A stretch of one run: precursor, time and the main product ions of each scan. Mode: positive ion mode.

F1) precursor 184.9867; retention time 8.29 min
98.965:1.00
109.052:0.50
114.959:0.37
118.967:0.37
132.966:0.46
135.988:0.46
141.003:0.56
143.959:0.44
158.988:0.35
161.971:0.44
179.984:0.56

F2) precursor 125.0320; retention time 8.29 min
124.084:0.67
124.108:0.46
125.033:0.37
125.077:0.50
125.092:1.00

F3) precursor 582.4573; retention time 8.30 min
89.062:0.33
111.119:0.23
208.923:0.17
279.816:0.27
328.206:0.19
346.309:0.17
363.816:0.19
370.340:0.18
407.829:0.17
563.893:0.19
569.430:0.18
574.059:0.21
579.421:0.18
582.452:1.00

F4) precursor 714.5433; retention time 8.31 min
117.092:0.86
133.088:0.74
158.963:1.00
174.936:0.57
189.159:0.68
259.822:0.73
318.817:0.52
363.911:0.75
409.774:0.58
421.095:0.67
433.351:0.57
582.363:0.72
680.451:0.57
706.932:0.70

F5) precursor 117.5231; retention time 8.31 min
99.513:1.00

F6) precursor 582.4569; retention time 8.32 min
131.107:0.29
133.085:0.31
175.127:0.26
192.060:0.28
221.139:0.27
315.288:0.30
404.343:0.34
494.527:0.28
537.781:0.27
565.463:0.32
567.737:0.30
578.688:0.33
579.329:0.36
582.459:1.00

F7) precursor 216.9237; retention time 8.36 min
82.946:0.43
90.977:1.00
151.941:0.38
160.083:0.39
190.979:0.21
194.964:0.27
195.086:0.60

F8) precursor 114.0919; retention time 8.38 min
111.963:0.05
114.091:1.00

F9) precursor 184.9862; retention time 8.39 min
74.939:1.00
114.959:0.41
116.922:0.70
116.970:0.79
117.980:0.86
125.035:0.71
126.972:0.74
132.968:0.77
134.984:0.91
139.988:0.88
143.960:0.67
161.962:0.47
179.978:0.73

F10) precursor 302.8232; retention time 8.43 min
113.093:0.50
162.908:1.00
188.165:0.48
192.868:0.37
193.888:0.37
200.896:0.40
215.885:0.53
232.858:0.42
236.901:0.59
258.887:0.53
258.986:0.42
281.894:0.40
287.125:0.60
301.199:0.46

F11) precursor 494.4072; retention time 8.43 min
89.059:1.00
133.083:0.47
136.074:0.33
161.134:0.36
213.119:0.56
287.155:0.37
381.355:0.34
395.221:0.49
406.753:0.37
429.750:0.45
449.393:0.38
477.702:0.38
479.389:0.42
494.400:0.73

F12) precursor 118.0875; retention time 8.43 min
118.087:1.00

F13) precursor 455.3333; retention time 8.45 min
133.085:0.14
158.993:0.23
168.032:0.17
184.887:0.17
216.985:0.19
273.954:0.16
304.094:0.14
334.870:0.19
406.753:0.14
417.090:0.16
426.969:0.16
436.361:0.14
452.334:0.15
455.333:1.00

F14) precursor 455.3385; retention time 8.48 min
80.947:0.25
107.087:0.22
135.116:0.29
217.193:0.34
252.871:0.23
277.215:0.32
286.836:0.27
302.833:0.21
349.855:0.33
374.049:0.28
410.205:0.24
422.373:0.25
436.278:0.31
455.335:1.00

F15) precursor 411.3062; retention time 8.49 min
153.162:0.21
213.107:0.32
241.031:0.19
274.155:0.23
275.853:0.18
278.029:0.12
341.917:0.23
350.193:0.28
351.027:0.16
372.743:0.18
394.408:0.17
395.359:0.17
408.238:0.12
411.304:1.00

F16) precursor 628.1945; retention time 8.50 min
131.070:0.58
163.118:0.57
223.064:0.92
243.150:0.62
255.930:0.55
281.048:0.54
285.010:1.00
297.095:0.52
355.065:0.95
371.103:0.79
372.103:0.76
372.194:0.63
374.103:0.53
467.357:0.53

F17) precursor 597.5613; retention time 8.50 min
168.037:0.26
219.119:0.23
242.843:0.20
277.185:0.40
284.809:0.22
288.110:0.24
309.172:0.23
311.207:0.19
312.776:0.21
330.241:0.21
487.146:0.25
563.411:0.20
595.402:0.24
597.561:1.00

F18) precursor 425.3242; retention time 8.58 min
90.977:0.22
132.982:0.22
163.111:0.17
173.006:0.20
218.916:0.17
233.046:0.14
242.855:0.21
263.881:0.20
335.805:0.25
355.255:0.22
380.819:0.16
395.221:0.12
401.805:0.13
425.323:1.00

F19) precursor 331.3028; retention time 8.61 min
91.055:0.51
99.059:0.31
104.988:0.39
135.081:0.51
162.908:0.46
247.122:0.35
284.809:0.39
290.826:0.39
310.877:0.56
313.304:0.38
314.149:0.42
329.183:0.14
331.307:1.00

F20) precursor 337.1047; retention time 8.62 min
107.967:0.26
142.109:0.32
170.095:0.24
253.120:0.23
253.171:0.27
266.192:0.20
267.195:0.26
302.805:0.26
321.321:0.10
337.101:1.00

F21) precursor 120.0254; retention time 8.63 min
108.517:1.00
111.018:0.79

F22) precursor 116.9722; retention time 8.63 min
116.974:1.00

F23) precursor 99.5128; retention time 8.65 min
99.444:0.34
99.513:1.00

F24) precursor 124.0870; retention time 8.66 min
81.833:0.12
124.087:1.00

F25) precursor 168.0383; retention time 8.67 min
109.000:0.78
140.085:0.88
151.017:1.00
168.037:0.65

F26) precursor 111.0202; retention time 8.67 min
97.010:1.00
100.015:0.42
106.013:0.47
109.017:0.47
111.018:0.58

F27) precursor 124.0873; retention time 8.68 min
79.119:0.02
124.088:1.00

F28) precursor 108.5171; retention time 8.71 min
98.016:1.00
99.515:0.97
102.957:0.38

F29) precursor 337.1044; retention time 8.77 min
166.923:0.12
168.037:0.14
184.888:0.27
194.919:0.21
213.159:0.10
258.781:0.19
258.867:0.30
267.910:0.14
269.846:0.10
271.085:0.16
271.118:0.30
296.915:0.25
337.104:1.00

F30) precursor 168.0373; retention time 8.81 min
151.011:1.00
151.940:0.48
168.035:0.70

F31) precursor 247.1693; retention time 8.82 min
96.079:0.37
107.963:0.42
124.085:1.00
163.970:0.32
222.991:0.26
247.169:0.38

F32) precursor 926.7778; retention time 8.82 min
152.008:0.29
240.223:0.27
247.940:0.33
249.010:0.22
311.175:0.25
339.939:0.23
340.166:0.27
375.003:0.22
677.971:0.25
678.140:0.22
922.013:0.56
923.009:1.00
924.024:0.49
926.787:0.34

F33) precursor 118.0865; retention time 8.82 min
84.944:0.34
118.086:1.00

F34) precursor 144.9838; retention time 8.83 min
87.018:0.48
113.932:0.05
121.966:0.81
144.980:1.00

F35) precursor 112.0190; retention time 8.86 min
88.000:0.48
88.060:0.48
97.032:0.61
99.948:0.46
100.010:0.61
106.015:0.67
109.018:1.00
110.017:0.46
112.020:0.47

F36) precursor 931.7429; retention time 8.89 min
136.086:0.31
172.084:0.35
281.931:0.46
303.789:0.47
311.331:0.38
389.245:0.38
588.828:0.44
592.432:0.32
593.366:0.42
839.016:0.36
927.789:0.42
929.697:0.50
929.879:0.35
931.741:1.00

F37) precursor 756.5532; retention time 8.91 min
97.100:0.26
173.123:0.28
175.130:0.20
180.915:0.31
216.924:0.27
252.870:0.24
309.172:0.22
426.808:0.21
466.342:0.22
505.328:0.24
618.680:0.25
654.387:0.23
737.791:0.22
756.562:1.00

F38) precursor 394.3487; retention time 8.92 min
158.965:0.31
162.991:0.25
217.049:0.21
242.896:0.26
250.156:0.23
269.200:0.22
315.948:0.35
322.250:0.33
323.258:0.26
341.869:0.23
350.863:0.28
375.322:0.24
377.331:0.25
394.348:1.00

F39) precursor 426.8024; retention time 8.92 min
90.979:0.63
139.155:0.79
159.116:0.71
175.106:0.66
184.890:1.00
189.156:0.67
191.903:0.62
198.872:0.80
208.917:0.67
210.913:0.65
225.169:0.76
285.255:0.62
380.753:0.62
424.454:0.63

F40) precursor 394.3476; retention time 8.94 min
90.973:0.18
118.951:0.19
184.888:0.17
224.915:0.19
225.148:0.19
226.951:0.22
236.139:0.25
250.165:0.21
251.166:0.20
259.239:0.24
301.151:0.21
323.262:0.32
333.819:0.21
394.346:1.00

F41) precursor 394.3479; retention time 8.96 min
90.975:0.35
113.923:0.19
158.966:0.21
167.036:0.23
184.894:0.16
226.948:0.16
279.872:0.21
322.250:0.32
324.261:0.17
350.803:0.19
354.825:0.18
357.797:0.17
392.326:0.17
394.346:1.00

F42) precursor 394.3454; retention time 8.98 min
90.976:0.36
184.891:0.48
190.900:0.16
202.126:0.17
226.950:0.18
251.158:0.25
256.907:0.15
282.225:0.18
301.296:0.30
322.249:0.48
323.257:0.21
355.931:0.13
392.235:0.26
394.345:1.00

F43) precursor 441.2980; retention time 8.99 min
101.064:0.84
107.969:1.00
158.963:0.66
184.888:0.70
191.031:0.66
216.952:0.60
300.792:0.58
316.811:0.57
331.058:0.58
351.187:0.78
352.813:0.78
387.126:0.64
421.348:0.78
423.415:0.58

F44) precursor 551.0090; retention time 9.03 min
80.952:1.00
90.975:0.74
93.015:0.85
95.014:0.69
140.066:0.94
169.031:0.85
171.137:0.87
275.067:0.68
295.219:0.68
322.866:0.74
330.855:0.77
509.394:0.88
527.997:0.68
549.500:0.75

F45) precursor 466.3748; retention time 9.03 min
149.069:1.00
184.219:0.84
184.891:0.61
185.121:0.68
185.942:0.81
221.894:0.65
233.153:0.65
252.874:0.81
257.245:0.66
260.723:0.82
283.268:0.79
284.819:0.89
300.832:0.66
302.999:0.61

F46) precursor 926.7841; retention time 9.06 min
155.182:0.41
161.114:0.34
183.209:0.34
202.044:0.42
282.245:0.32
302.823:0.32
356.062:0.33
678.963:0.51
681.623:0.32
843.110:0.36
909.757:0.46
922.018:0.66
923.022:0.85
926.777:1.00

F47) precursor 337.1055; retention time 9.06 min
80.949:0.39
162.903:0.44
180.974:0.50
208.912:0.61
218.014:0.40
221.876:0.33
258.868:0.37
260.123:0.45
274.896:0.29
296.768:0.41
300.820:0.22
318.931:0.46
335.263:0.46
337.108:1.00

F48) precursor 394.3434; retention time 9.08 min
142.994:0.27
179.096:0.42
185.021:0.48
190.902:0.30
212.817:0.30
226.949:0.30
252.883:0.27
253.835:0.28
305.110:0.40
305.266:0.24
322.250:0.73
324.267:1.00
351.269:0.25
392.330:0.24

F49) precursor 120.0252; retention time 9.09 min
109.021:1.00
111.023:0.80
115.965:0.94

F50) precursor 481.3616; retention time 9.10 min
184.883:0.33
208.917:0.42
217.122:0.47
253.772:0.40
296.207:0.36
300.861:0.48
315.238:0.38
316.946:0.40
346.771:0.36
364.282:0.46
413.298:0.50
432.751:0.33
435.378:1.00
481.365:0.40

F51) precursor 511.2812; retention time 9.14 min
142.939:1.00
144.934:0.16
160.950:0.36
176.118:0.19
184.891:0.26
190.904:0.13
268.849:0.12
290.829:0.18
328.120:0.12
328.837:0.15
331.210:0.14
434.818:0.18
465.807:0.12
489.809:0.14

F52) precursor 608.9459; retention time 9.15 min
108.921:0.41
115.110:1.00
116.963:0.39
133.090:0.33
185.137:0.31
233.189:0.33
243.181:0.34
244.168:0.35
290.223:0.36
301.720:0.35
302.235:0.34
598.958:0.31
602.481:0.45
608.948:0.38

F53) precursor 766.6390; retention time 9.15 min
101.106:0.54
117.094:0.41
165.102:0.54
227.203:0.51
255.237:1.00
259.239:0.42
334.209:0.46
360.963:0.41
430.777:0.42
481.751:0.44
490.302:0.43
628.735:0.41
699.510:0.46
766.636:0.52

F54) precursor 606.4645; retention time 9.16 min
101.098:0.89
133.981:0.69
142.942:0.50
143.113:0.54
161.131:0.50
173.158:1.00
236.947:0.58
339.144:0.73
398.100:0.55
438.806:0.48
458.695:0.54
538.727:0.50
597.937:0.47
606.464:0.50

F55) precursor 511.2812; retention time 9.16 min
91.981:0.09
128.164:0.08
142.939:1.00
142.964:0.08
144.936:0.13
160.947:0.20
174.907:0.07
193.120:0.09
194.130:0.07
211.141:0.08
232.128:0.09
381.316:0.08
465.377:0.08
511.275:0.09

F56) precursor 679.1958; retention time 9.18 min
142.938:1.00
186.123:0.43
190.915:0.40
263.203:0.36
264.849:0.38
328.858:0.36
439.206:0.39
495.260:0.43
496.266:0.66
511.279:0.45
551.326:0.70
663.453:0.67
664.448:0.48
677.425:0.35

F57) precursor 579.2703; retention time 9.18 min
109.098:0.19
160.955:0.22
164.919:1.00
184.883:0.19
190.902:0.22
212.939:0.25
214.017:0.22
227.198:0.33
228.201:0.21
255.224:0.19
326.300:0.24
333.899:0.19
410.229:0.19
577.498:0.21

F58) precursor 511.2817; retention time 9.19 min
142.939:1.00
160.947:0.28
185.890:0.13
275.826:0.19
313.121:0.14
358.805:0.16
369.824:0.15
382.804:0.15
383.325:0.14
455.867:0.15
458.371:0.19
463.792:0.16
495.425:0.17
509.362:0.14

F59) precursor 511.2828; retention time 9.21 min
85.106:0.13
99.044:0.12
142.940:1.00
143.951:0.17
144.932:0.18
167.080:0.13
168.042:0.12
184.890:0.18
227.238:0.11
336.823:0.15
382.341:0.13
398.865:0.18
400.733:0.11
511.290:0.19

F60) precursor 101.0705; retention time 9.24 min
101.071:1.00

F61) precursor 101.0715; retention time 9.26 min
89.000:0.40
101.071:1.00

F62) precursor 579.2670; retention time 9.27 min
133.085:0.72
139.030:0.77
142.944:0.68
164.922:0.79
186.894:0.75
210.934:1.00
227.208:0.72
243.953:0.90
256.242:0.72
307.901:0.77
338.920:0.79
352.802:0.89
406.244:0.73
535.906:0.97

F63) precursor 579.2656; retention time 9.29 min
120.987:0.45
158.976:0.44
164.922:1.00
210.921:0.77
238.928:0.45
241.102:0.47
298.250:0.64
395.012:0.55
421.348:0.44
423.251:0.53
425.290:0.40
441.296:0.40
519.607:0.44
577.332:0.44

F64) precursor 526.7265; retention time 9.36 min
133.085:0.73
160.912:0.80
176.926:1.00
184.890:0.86
190.903:0.77
208.913:0.84
236.968:0.77
298.785:0.72
308.889:0.86
321.185:0.72
383.325:0.81
393.346:0.70
394.810:0.80
480.386:0.78

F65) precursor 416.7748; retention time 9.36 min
80.948:1.00
82.943:0.56
90.977:0.32
149.023:0.26
161.013:0.30
165.130:0.33
168.037:0.39
248.856:0.29
252.867:0.39
352.914:0.34
360.777:0.31
413.117:0.28
414.318:0.34
415.257:0.31

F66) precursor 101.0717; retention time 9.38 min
100.507:0.14
101.071:1.00

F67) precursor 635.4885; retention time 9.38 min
115.113:1.00
116.117:0.55
173.155:0.92
195.170:0.57
214.161:0.71
231.197:0.54
242.190:0.59
255.161:0.51
285.820:0.54
307.748:0.61
362.922:0.66
633.434:0.54
633.483:0.60
633.496:0.56

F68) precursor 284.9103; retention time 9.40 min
90.975:0.53
196.873:0.34
216.926:1.00
218.919:0.36
228.895:0.48
243.895:0.31
244.892:0.39
252.166:0.34
253.905:0.30
260.951:0.37
261.894:0.29
262.817:0.29
278.889:0.43
279.903:0.71

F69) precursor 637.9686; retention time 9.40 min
115.122:0.41
117.107:0.65
176.139:0.44
187.923:0.45
235.163:0.56
243.175:0.92
272.121:0.50
309.288:0.42
328.257:0.45
336.757:0.43
365.300:0.70
475.345:0.45
636.053:0.43
637.964:1.00

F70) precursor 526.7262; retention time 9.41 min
95.012:0.62
133.081:0.77
158.966:0.74
193.123:0.63
237.186:0.64
309.235:0.66
340.775:0.65
342.814:0.64
381.331:0.98
388.860:1.00
394.877:0.67
411.756:0.72
510.472:0.64
524.435:0.66

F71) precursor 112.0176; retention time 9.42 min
92.089:0.78
108.851:1.00
108.865:0.47
112.015:0.70

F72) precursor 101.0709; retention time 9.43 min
92.933:0.40
101.073:1.00

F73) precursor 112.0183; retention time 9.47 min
89.002:0.54
97.010:0.53
100.012:1.00
109.021:0.52
110.016:0.63

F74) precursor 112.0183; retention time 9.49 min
100.012:1.00
107.013:0.71

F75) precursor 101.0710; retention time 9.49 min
101.008:0.15
101.071:1.00

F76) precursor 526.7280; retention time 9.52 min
117.092:0.51
120.985:0.34
182.904:0.48
184.883:0.40
190.900:1.00
225.889:0.41
226.949:0.44
295.093:0.45
296.875:0.35
311.181:0.44
355.942:0.34
361.817:0.45
393.863:0.37
524.837:0.38

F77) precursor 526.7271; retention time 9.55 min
90.979:0.39
173.108:0.32
189.047:0.24
190.903:1.00
192.899:0.27
208.915:0.23
291.023:0.25
322.023:0.24
324.912:0.28
325.170:0.29
330.223:0.33
382.322:0.24
479.399:0.24
511.856:0.29

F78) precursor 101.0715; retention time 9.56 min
100.111:0.44
100.515:0.43
101.070:1.00

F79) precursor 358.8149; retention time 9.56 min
80.947:1.00
121.007:0.38
163.075:0.40
184.888:0.39
190.911:0.48
191.903:0.40
192.904:0.38
202.898:0.28
208.912:0.49
242.846:0.47
243.848:0.37
284.185:0.35
357.232:0.42
357.270:0.36

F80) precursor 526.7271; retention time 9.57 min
101.098:0.43
119.962:0.38
129.987:0.33
169.005:0.41
184.886:0.52
190.898:1.00
190.932:0.27
191.901:0.32
296.905:0.38
359.808:0.27
410.763:0.38
414.779:0.31
480.704:0.37
509.766:0.28

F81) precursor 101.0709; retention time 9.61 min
101.073:1.00
101.176:0.26

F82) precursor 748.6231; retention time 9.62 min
117.068:0.21
133.088:0.20
155.112:0.24
185.148:0.34
202.899:0.21
216.925:0.32
226.954:0.21
281.248:0.34
412.879:0.20
470.555:0.24
610.672:0.22
621.404:0.24
746.055:0.26
748.631:1.00

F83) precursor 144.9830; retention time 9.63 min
102.102:0.25
103.948:0.39
103.953:0.19
107.926:0.27
121.967:1.00
122.968:0.17
128.113:0.23
131.967:0.24
140.978:0.03
144.981:0.99

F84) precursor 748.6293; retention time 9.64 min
133.082:0.19
135.123:0.26
137.138:0.22
206.894:0.19
253.217:0.20
281.245:1.00
317.962:0.21
318.842:0.18
333.870:0.19
384.836:0.23
402.746:0.20
410.732:0.21
746.190:0.22
748.627:0.69

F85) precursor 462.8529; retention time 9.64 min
90.977:0.38
98.984:0.32
129.846:0.30
158.961:0.98
169.072:0.30
203.908:0.42
226.920:0.29
226.952:1.00
239.146:0.27
282.823:0.31
295.113:0.36
321.239:0.36
338.851:0.38
346.790:0.27

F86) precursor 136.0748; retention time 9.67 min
117.982:1.00

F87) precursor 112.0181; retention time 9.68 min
100.019:0.50
101.010:0.51
104.942:0.09
109.023:0.43
110.014:1.00

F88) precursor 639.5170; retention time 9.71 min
135.000:0.29
184.883:0.21
200.952:0.21
227.196:0.20
242.855:0.20
268.946:0.23
306.295:0.22
306.789:0.22
309.249:0.20
355.038:0.23
414.803:0.21
435.087:0.24
559.022:0.23
639.514:1.00

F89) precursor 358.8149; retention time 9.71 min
80.947:0.20
90.975:0.43
125.082:0.38
163.074:0.35
184.890:0.44
190.902:1.00
202.893:0.27
208.916:0.56
255.148:0.11
295.096:0.28
310.831:0.28
313.195:0.15
357.180:0.34
357.225:0.31

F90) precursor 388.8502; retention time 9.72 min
82.948:0.98
147.018:0.86
155.184:0.80
184.884:0.94
213.128:0.74
221.870:1.00
252.876:0.68
259.094:0.65
270.023:0.71
302.816:0.65
340.804:0.76
345.758:0.85
347.861:0.71
387.245:0.83

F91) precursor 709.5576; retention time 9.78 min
137.136:0.19
184.887:0.22
223.139:0.18
291.250:0.23
320.865:0.24
342.785:0.18
352.795:0.19
371.213:0.18
434.221:0.19
447.906:0.21
576.491:0.18
689.655:0.24
707.656:0.20
709.556:1.00

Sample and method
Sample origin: Homo sapiens
MS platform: maXis
Study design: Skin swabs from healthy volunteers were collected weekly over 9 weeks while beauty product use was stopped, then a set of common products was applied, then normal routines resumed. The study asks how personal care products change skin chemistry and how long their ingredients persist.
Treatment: no beauty products
Method: C18 positive ESI, maXis Q-TOF
Time: week 1.5
Material: skin swab, Armpit
Clinical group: healthy
Title: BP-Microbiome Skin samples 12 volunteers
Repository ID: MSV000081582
